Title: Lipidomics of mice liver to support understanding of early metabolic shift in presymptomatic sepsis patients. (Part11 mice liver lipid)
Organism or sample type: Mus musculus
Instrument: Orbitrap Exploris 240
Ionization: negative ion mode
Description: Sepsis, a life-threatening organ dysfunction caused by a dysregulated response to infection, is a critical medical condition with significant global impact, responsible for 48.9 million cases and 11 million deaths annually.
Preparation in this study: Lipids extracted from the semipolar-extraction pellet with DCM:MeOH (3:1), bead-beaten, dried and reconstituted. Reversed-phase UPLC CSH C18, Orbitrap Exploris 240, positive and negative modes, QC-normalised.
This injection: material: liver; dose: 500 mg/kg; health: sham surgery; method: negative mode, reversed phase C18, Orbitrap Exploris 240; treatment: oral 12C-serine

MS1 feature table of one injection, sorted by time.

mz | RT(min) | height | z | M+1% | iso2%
1016.475 | 6.28 | 6.7e4 | - | - | -
753.542 | 6.28 | 6.5e4 | - | - | -
460.875 | 6.28 | 5.6e4 | - | - | -
460.104 | 6.28 | 5.5e4 | - | - | -
766.534 | 6.28 | 5.4e4 | - | - | -
1176.453 | 6.28 | 5.3e4 | - | - | -
305.917 | 6.28 | 4.9e4 | - | - | -
607.328 | 6.29 | 2.3e5 | - | - | -
910.521 | 6.29 | 2.1e5 | - | - | -
271.007 | 6.29 | 1.9e5 | - | - | -
318.023 | 6.29 | 8.5e4 | - | - | -
203.082 | 6.29 | 8.2e4 | - | - | -
1046.495 | 6.29 | 7.1e4 | 1 | 63 | -
258.959 | 6.29 | 6.9e4 | - | - | -
1056.522 | 6.29 | 6.5e4 | 1 | 66 | -
1031.462 | 6.29 | 6.3e4 | 1 | 60 | -
1144.435 | 6.29 | 6.2e4 | 1 | 77 | 65
300.003 | 6.29 | 6.1e4 | - | - | -
973.503 | 6.29 | 5.6e4 | - | - | -
445.239 | 6.29 | 5.2e4 | - | - | -
1032.534 | 6.29 | 4.9e4 | - | - | -
1086.476 | 6.30 | 1.8e5 | 1 | 50 | 32
1030.522 | 6.30 | 1.4e5 | - | - | -
978.506 | 6.30 | 1.1e5 | 1 | 65 | -
844.553 | 6.30 | 1.1e5 | - | - | -
809.515 | 6.30 | 9.8e4 | - | - | -
988.536 | 6.30 | 9.5e4 | 1 | 74 | -
347.020 | 6.30 | 8.7e4 | - | - | -
1082.466 | 6.30 | 8.4e4 | 1 | 66 | 35
974.494 | 6.30 | 7.6e4 | 1 | 80 | -
1108.466 | 6.30 | 7.3e4 | 1 | 81 | -
912.534 | 6.30 | 6.6e4 | - | - | -
972.491 | 6.30 | 5.4e4 | - | - | -
939.522 | 6.30 | 5.4e4 | - | - | -
1098.443 | 6.30 | 5.3e4 | - | - | -
1013.491 | 6.30 | 5.0e4 | - | - | -
1070.496 | 6.30 | 4.7e4 | 1 | 79 | -
946.491 | 6.31 | 1.6e5 | 1 | 62 | 40
940.539 | 6.31 | 1.6e5 | 1 | 61 | 34
306.937 | 6.31 | 1.5e5 | - | - | -
